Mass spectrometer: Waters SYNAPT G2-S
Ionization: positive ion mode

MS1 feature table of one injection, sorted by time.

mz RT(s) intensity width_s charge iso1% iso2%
449.200 793 5.4e2 35 - - -
381.110 793 5.1e2 71 - - -
249.049 793 4.9e2 32 - - -
343.877 793 4.3e2 28 - - -
454.833 793 3.7e2 20 - - -
313.236 793 2.7e2 40 - - -
128.144 797 2.4e3 17 - - -
213.112 797 1.9e3 28 - - -
494.808 797 1.6e3 12 - - -
189.114 797 1.4e3 36 - - -
342.860 797 1.3e3 12 - - -
301.075 797 1.1e3 56 - - -
110.072 797 1.1e3 84 - - -
139.915 797 1.1e3 20 - - -
276.872 797 1.0e3 15 - - -
162.103 797 9.9e2 112 - - -
412.850 797 9.4e2 20 - - -
562.797 797 9.2e2 20 - - -
206.886 797 9.0e2 36 - - -
231.123 797 8.0e2 32 - - -
271.187 797 6.2e2 115 - - -
290.847 797 6.1e2 12 - - -
149.083 797 5.5e2 32 - - -
291.864 797 5.3e2 33 - - -
395.890 797 5.0e2 23 - - -
845.697 797 4.9e2 20 - - -
637.247 797 4.8e2 15 - - -
716.744 797 4.0e2 15 - - -
441.297 797 3.7e2 36 - - -
172.113 797 3.2e2 32 - - -
216.923 800 9.7e2 41 - - -
120.082 800 3.6e2 104 - - -
465.172 805 1.8e3 15 - - -
108.962 809 2.5e3 16 - - -
144.992 809 1.9e3 23 - - -
133.064 809 1.7e3 20 - - -
113.941 809 1.3e3 12 - - -
154.967 809 6.9e2 16 - - -
186.901 809 5.3e2 16 - - -
241.884 813 2.7e3 13 - - -
156.891 813 2.5e3 16 - - -
213.890 813 2.0e3 13 - - -
197.917 813 1.5e3 13 - - -
225.912 813 1.1e3 16 - - -
229.860 813 4.6e2 16 - - -
132.955 813 4.4e2 24 - - -
129.980 813 3.4e2 20 - - -
111.969 817 1.4e3 32 - - -
290.858 817 4.4e2 39 - - -
177.957 817 4.0e2 20 - - -
270.886 817 3.3e2 23 - - -
307.861 822 1.8e3 36 - - -
247.893 822 1.6e3 44 - - -
145.930 822 1.6e3 39 - - -
279.865 822 1.2e3 31 - - -
138.988 822 9.9e2 15 - - -
186.956 822 5.2e2 32 - - -
157.898 822 4.2e2 23 - - -
202.895 822 3.7e2 36 - - -
293.855 822 3.5e2 32 - - -
264.343 822 2.4e2 44 - - -
172.977 825 2.5e3 32 - - -
124.957 825 1.5e3 52 - - -
101.941 825 1.4e3 47 - - -
246.862 825 1.2e3 31 - - -
135.993 825 1.1e3 36 - - -
172.863 825 9.5e2 31 - - -
258.887 825 8.7e2 36 - - -
149.956 825 7.1e2 31 - - -
408.787 825 6.2e2 23 - - -
185.894 825 5.0e2 23 - - -
260.862 825 4.4e2 23 - - -
325.871 825 4.3e2 52 - - -
196.412 825 4.2e2 24 - - -
173.871 825 3.7e2 23 - - -
161.095 825 3.6e2 24 - - -
173.931 825 3.0e2 47 - - -
110.961 825 2.8e2 28 - - -
235.870 825 2.7e2 36 - - -
170.981 825 2.6e2 39 - - -
215.866 825 1.7e2 35 - - -
114.972 828 3.4e3 51 - - -
262.858 828 3.1e3 36 - - -
131.951 828 2.5e3 36 - - -
275.888 828 1.7e3 36 - - -
201.888 828 1.6e3 41 - - -
303.884 828 1.4e3 28 - - -
218.867 828 1.0e3 32 - - -
392.816 828 1.0e3 28 - - -
276.884 828 1.0e3 35 - - -
217.860 828 1.0e3 44 - - -
160.965 828 7.6e2 28 - - -
136.463 828 7.5e2 20 - - -
192.922 828 7.3e2 24 - - -
177.902 828 7.0e2 43 - - -
139.964 828 4.8e2 36 - - -
226.395 828 4.3e2 32 - - -
115.940 828 3.9e2 31 - - -
168.918 828 3.9e2 44 - - -
160.953 828 3.8e2 36 - - -
